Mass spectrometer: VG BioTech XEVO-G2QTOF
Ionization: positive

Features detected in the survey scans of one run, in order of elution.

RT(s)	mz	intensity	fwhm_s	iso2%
168	209.094	1.2e2	2	-
168	146.060	2.4e2	2	-
168	158.001	1.2e2	4	-
169	146.062	1.6e2	3	-
169	135.081	1.1e2	4	-
169	281.102	2.4e2	3	-
170	344.105	1.7e2	3	-
170	709.177	1.3e2	3	-
170	391.047	1.1e2	3	-
170	171.148	1.1e2	3	-
170	111.019	2.5e2	6	-
170	171.991	2.4e2	8	-
170	308.087	1.3e2	4	-
170	157.049	1.1e2	4	-
170	231.170	3.3e2	3	-
170	89.508	1.7e2	3	-
170	190.084	1.6e2	3	-
170	370.087	1.6e2	3	-
170	337.094	3.7e2	3	-
170	344.112	3.2e2	4	-
170	182.985	3.2e2	3	-
170	140.070	1.2e2	3	-
172	181.046	1.3e2	6	-
172	186.955	3.3e2	4	-
174	128.951	3.2e2	2	-
174	515.130	2.2e2	5	-
174	811.149	1.3e2	5	-
174	190.090	1.1e2	3	-
174	169.978	3.3e2	9	-
174	182.987	2.4e2	4	-
174	113.961	1.1e2	5	-
175	707.187	2.4e2	2	-
175	447.116	1.9e2	3	-
175	127.074	1.2e2	5	-
176	515.120	3.4e2	3	-
176	158.004	1.2e2	2	-
176	308.094	1.1e2	6	-
176	301.141	1.3e2	3	-
176	705.174	1.2e2	3	-
176	611.159	2.5e2	4	-
176	242.141	1.9e2	4	-
176	112.020	1.4e2	5	-
176	367.084	1.2e2	3	-
177	710.190	1.6e2	2	-
177	689.176	1.4e2	2	-
177	407.131	2.8e2	3	-
177	710.207	2.0e2	8	-
177	466.101	1.9e2	2	-
177	518.149	1.6e2	2	-
177	628.155	1.2e2	3	-
177	111.021	3.0e2	3	-
177	811.173	2.1e2	5	-
177	465.099	2.5e2	1	-
177	186.959	2.4e2	4	-
177	188.959	1.2e2	3	-
177	184.988	1.2e2	3	-
178	355.107	2.8e2	2	-
178	515.113	2.4e2	2	-
178	127.077	1.1e2	2	-
178	171.149	1.2e2	2	-
178	407.137	1.1e2	5	-
179	172.075	1.2e2	1	-
179	165.091	1.5e2	5	-
179	154.991	1.4e2	6	-
179	709.185	2.1e2	5	-
179	154.987	1.2e2	5	-
179	186.955	2.9e2	6	-
179	199.989	1.7e2	5	-
181	110.020	2.4e2	11	-
181	158.002	2.1e2	3	-
181	112.016	1.5e2	4	-
181	156.965	1.1e2	6	-
181	184.982	1.1e2	6	-
181	130.158	1.9e2	4	-
181	207.066	1.2e2	3	-
182	776.196	2.0e2	4	-
182	517.138	1.3e2	8	-
183	760.213	3.5e2	4	-
183	356.110	1.6e2	2	-
183	773.201	1.1e2	5	-
184	141.961	1.7e2	6	-
184	920.258	1.3e2	4	-
184	181.052	1.2e2	5	-
184	309.074	1.1e2	5	-
185	427.166	1.3e2	4	-
186	181.088	1.8e2	3	-
186	450.120	1.2e2	8	-
186	130.963	2.5e2	8	-
186	356.098	1.9e2	4	-
186	127.078	1.4e2	7	-
186	89.506	1.3e2	6	-
186	691.181	1.2e2	5	-
187	181.049	2.5e2	4	-
187	965.269	1.7e2	6	-
187	190.083	1.7e2	5	-
187	353.086	3.5e2	5	-
187	182.986	1.7e2	7	-
187	398.208	1.3e2	4	-
190	128.951	2.1e2	5	-
190	919.269	3.5e2	8	-
190	795.153	1.8e2	3	-
190	130.048	1.8e2	3	-
190	517.125	1.7e2	8	-
191	510.272	1.8e2	3	-
191	199.985	1.5e2	3	-
191	308.084	1.5e2	4	-
192	127.075	3.1e2	6	-
192	149.929	1.1e2	5	-
193	366.167	2.2e2	3	-
193	391.095	1.3e2	4	-
193	128.947	1.4e2	4	-
193	512.031	1.4e2	2	-
193	125.095	1.2e2	2	-
194	463.058	1.7e2	3	-
194	709.196	1.6e2	14	-
194	440.152	1.5e2	3	-
194	422.135	1.4e2	3	-
194	207.099	1.4e2	5	-
194	171.992	2.6e2	8	-
194	141.958	1.6e2	8	-
194	370.125	1.4e2	4	-
194	965.249	1.1e2	3	-
194	472.255	1.1e2	3	-
195	442.108	1.3e2	2	-
195	154.994	1.3e2	5	-
195	456.078	1.7e2	3	-
195	409.171	1.6e2	3	-
196	709.187	1.8e2	4	-
196	325.134	2.7e2	4	-
198	325.142	2.8e2	3	-
198	757.227	3.6e2	3	-
198	302.121	2.1e2	3	-
198	171.098	1.6e2	4	-
198	183.101	1.4e2	2	-
198	396.066	1.4e2	3	-
198	199.983	1.4e2	4	-
198	206.081	1.4e2	3	-
198	146.058	1.3e2	3	-
198	167.107	1.2e2	8	-
198	154.992	2.0e2	2	-
198	112.017	1.9e2	3	-
199	355.099	1.1e2	2	-
199	186.956	3.2e2	9	-
199	147.047	2.3e2	3	-
199	125.097	1.8e2	3	-
199	127.038	1.5e2	1	-
199	113.963	1.3e2	3	-
199	129.052	1.2e2	4	-
199	293.112	1.5e2	1	-
199	157.048	2.9e2	1	-
199	376.063	1.1e2	2	-
199	355.111	1.7e2	1	-
199	188.959	1.5e2	1	-
199	396.077	1.5e2	2	-
199	191.165	1.3e2	2	-
199	193.082	1.1e2	2	-
200	485.017	2.0e2	3	-
200	96.960	1.4e2	2	-
200	129.089	1.4e2	2	-
200	147.929	1.2e2	2	-
200	182.987	2.7e2	2	-
200	757.217	2.3e2	2	-
200	425.073	1.3e2	2	-
200	164.040	1.2e2	1	-
200	393.073	2.7e2	2	-
200	212.163	1.5e2	2	-
200	175.061	1.5e2	2	-
200	173.019	1.3e2	1	-
200	111.042	1.1e2	4	-
200	112.020	1.1e2	1	-
200	307.092	1.5e2	2	-
200	184.986	1.2e2	2	-
200	225.076	3.4e2	3	-
200	139.038	2.8e2	1	-
200	291.174	2.7e2	4	-
200	208.070	1.2e2	2	-
201	950.266	1.3e2	3	-
201	196.068	1.1e2	2	-
201	111.984	1.3e2	3	-
201	389.154	3.2e2	2	-
201	112.016	1.6e2	5	-
201	154.990	2.0e2	1	-
201	153.127	2.1e2	3	-
202	171.138	3.0e2	1	-
202	197.117	1.7e2	3	-
202	127.110	1.4e2	4	-
202	949.285	1.3e2	2	-
202	183.101	1.2e2	1	-
202	390.156	1.1e2	1	-
202	110.017	2.0e2	3	-
202	158.004	1.5e2	2	-
202	113.963	2.2e2	2	-
202	419.703	1.9e2	2	-
202	171.101	2.3e2	1	-
202	757.225	2.2e2	2	-
202	111.044	1.6e2	1	-
202	167.110	1.3e2	1	-
203	429.171	1.3e2	1	-
203	191.141	3.7e2	3	-
203	393.061	2.4e2	2	-
203	151.108	1.8e2	2	-
203	263.141	1.2e2	2	-
203	151.112	2.4e2	4	-
203	147.931	1.2e2	2	-
204	128.950	3.6e2	4	-
204	173.129	2.5e2	3	-
204	164.041	1.4e2	2	-
204	109.100	1.1e2	2	-
204	182.983	3.2e2	2	-
204	528.272	1.6e2	3	-
204	148.061	1.4e2	4	-
204	442.129	1.2e2	3	-
204	167.102	1.2e2	2	-
204	167.142	2.7e2	3	-
204	225.080	1.9e2	2	-
204	371.212	1.1e2	2	-
204	227.162	3.1e2	4	-
204	371.204	1.5e2	3	-
204	226.079	1.4e2	2	-
205	173.132	1.8e2	1	-
205	319.044	1.8e2	3	-
205	404.157	2.2e2	2	-
205	627.152	2.2e2	3	-
205	181.047	1.4e2	2	-
205	183.102	1.4e2	2	-
205	141.956	1.4e2	4	-
206	510.274	1.3e2	2	-
206	147.044	3.7e2	2	-
206	330.189	3.3e2	1	-
206	341.144	1.9e2	2	-
206	167.108	1.5e2	1	-
206	130.048	1.4e2	4	-
206	163.044	2.7e2	4	-
206	195.063	2.1e2	3	-
206	395.066	1.2e2	2	-
207	216.125	2.5e2	3	-
207	154.989	2.3e2	5	-
207	175.145	1.3e2	5	-
207	102.035	1.4e2	4	-
207	111.520	1.2e2	1	-
207	195.071	1.1e2	3	-
207	451.161	3.0e2	3	-
207	202.950	2.7e2	10	-
207	163.110	2.2e2	3	-
207	216.119	1.8e2	4	-
209	163.115	2.6e2	3	-
209	171.993	2.4e2	5	-
209	158.002	1.8e2	5	-
209	387.203	3.8e2	3	-
209	189.129	2.9e2	3	-
209	127.074	2.0e2	3	-
209	161.127	1.7e2	4	-
209	430.223	1.5e2	4	-
209	421.160	1.3e2	2	-
209	199.984	1.2e2	3	-
209	225.150	3.4e2	5	-
209	151.110	1.6e2	3	-
209	183.100	1.4e2	6	-
209	427.152	1.3e2	4	-
209	499.183	1.3e2	2	-
210	89.506	1.5e2	3	-
210	113.057	1.2e2	3	-
210	186.956	3.7e2	6	-
210	137.097	3.2e2	4	-
210	107.085	2.1e2	3	-
210	113.962	1.5e2	4	-
210	209.158	1.2e2	3	-
211	141.959	1.5e2	7	-
211	308.089	1.3e2	3	-
211	215.072	3.2e2	3	-
211	169.974	3.5e2	3	-
211	158.001	1.3e2	3	-
211	154.993	1.3e2	4	-
211	191.086	1.2e2	2	-
212	167.102	1.2e2	2	-
212	359.168	2.1e2	2	-
212	188.957	1.2e2	3	-
212	169.977	3.5e2	10	-
212	197.119	3.1e2	2	-
212	128.953	2.2e2	2	-
213	127.075	1.5e2	2	-
213	373.133	1.4e2	3	-
213	153.129	1.4e2	4	-
213	355.111	1.3e2	2	-
213	158.004	1.3e2	2	-
213	919.259	1.5e2	3	-
213	173.134	1.3e2	1	-
213	165.090	1.2e2	3	-
214	147.928	1.5e2	5	-
214	421.145	2.4e2	3	-
214	207.142	1.3e2	2	-
214	102.034	1.2e2	4	-
214	167.109	1.1e2	5	-
214	182.987	2.2e2	2	-
214	757.206	1.1e2	1	-
215	186.960	1.7e2	4	-
215	627.151	1.3e2	2	-
215	183.101	1.2e2	2	-
215	177.056	2.0e2	1	-
215	169.084	1.4e2	2	-
215	920.251	1.3e2	1	-
215	485.105	1.4e2	2	-
215	159.964	1.1e2	5	-
216	319.111	1.6e2	4	-
216	130.959	1.2e2	2	-
216	141.056	1.1e2	2	-
216	186.955	3.3e2	5	-
216	188.956	1.5e2	1	-
216	409.121	2.2e2	1	-
216	319.034	1.3e2	3	-
216	171.992	2.3e2	7	-
217	148.064	1.2e2	3	-
217	531.207	1.9e2	4	-
217	202.953	1.8e2	4	-
217	497.234	1.1e2	4	-
219	517.128	2.7e2	3	-
219	348.047	1.7e2	3	-
219	199.134	1.5e2	2	-
219	379.123	1.3e2	3	-
219	517.135	3.6e2	3	-
219	344.086	1.7e2	1	-
219	112.018	2.7e2	3	-
219	531.197	1.7e2	4	-
219	356.192	1.4e2	3	-
219	117.090	1.2e2	1	-
219	535.154	1.6e2	2	-
219	361.148	1.3e2	2	-
219	186.956	2.9e2	3	-
219	187.037	2.4e2	2	-
219	154.992	2.0e2	3	-
219	443.288	1.9e2	1	-
219	293.099	1.9e2	1	-
219	205.045	1.6e2	1	-
219	330.197	1.3e2	3	-
220	333.188	2.4e2	1	-
220	160.047	2.4e2	1	-
220	184.988	1.8e2	1	-
220	113.964	1.2e2	1	-
220	261.018	2.3e2	2	-
220	297.078	1.6e2	3	-
220	373.066	2.2e2	4	-
220	181.049	1.3e2	2	-
220	177.111	1.1e2	1	-
220	443.297	2.9e2	2	-
220	535.135	2.1e2	2	-
220	147.041	1.6e2	1	-
220	197.116	1.3e2	2	-
220	171.137	1.3e2	3	-
220	205.047	1.2e2	2	-
220	181.124	1.2e2	1	-
220	148.059	1.2e2	2	-
221	205.053	1.8e2	2	-
221	153.126	1.5e2	3	-
221	199.985	1.3e2	5	-
221	130.049	1.2e2	2	-
221	455.132	2.7e2	2	-
221	293.104	1.7e2	2	-
221	167.107	1.5e2	4	-
221	308.092	1.2e2	3	-
221	456.140	2.0e2	3	-
221	172.097	1.7e2	2	-
222	435.206	1.4e2	2	-
222	154.990	2.4e2	8	-
222	89.504	1.4e2	4	-
222	565.161	1.2e2	1	-
222	330.190	3.4e2	3	-
222	455.117	2.6e2	1	-
222	373.072	2.0e2	3	-
222	177.058	1.8e2	1	-
222	177.053	2.3e2	2	-
222	171.991	2.2e2	4	-
222	355.099	1.4e2	1	-
222	141.957	1.4e2	4	-
222	188.956	1.4e2	2	-
222	144.082	1.2e2	3	-
223	216.122	2.9e2	4	-
223	182.984	2.6e2	2	-
223	181.120	1.3e2	2	-
223	341.067	1.1e2	2	-
223	216.118	2.5e2	3	-
223	549.163	2.4e2	3	-
223	128.107	2.1e2	2	-
224	191.144	2.3e2	1	-
224	389.217	1.6e2	2	-
224	210.150	1.5e2	1	-
225	211.131	1.1e2	7	-
225	110.022	2.8e2	2	-
225	182.987	1.3e2	5	-
225	279.162	1.4e2	1	-
225	641.177	1.2e2	1	-
225	365.128	2.8e2	3	-
225	207.139	2.7e2	3	-
226	934.250	2.8e2	3	-
226	549.173	2.0e2	2	-
226	440.244	1.5e2	4	-
226	259.079	1.1e2	3	-
226	448.108	3.8e2	5	-
226	435.140	2.0e2	4	-
226	137.096	1.8e2	3	-
226	191.139	1.3e2	4	-
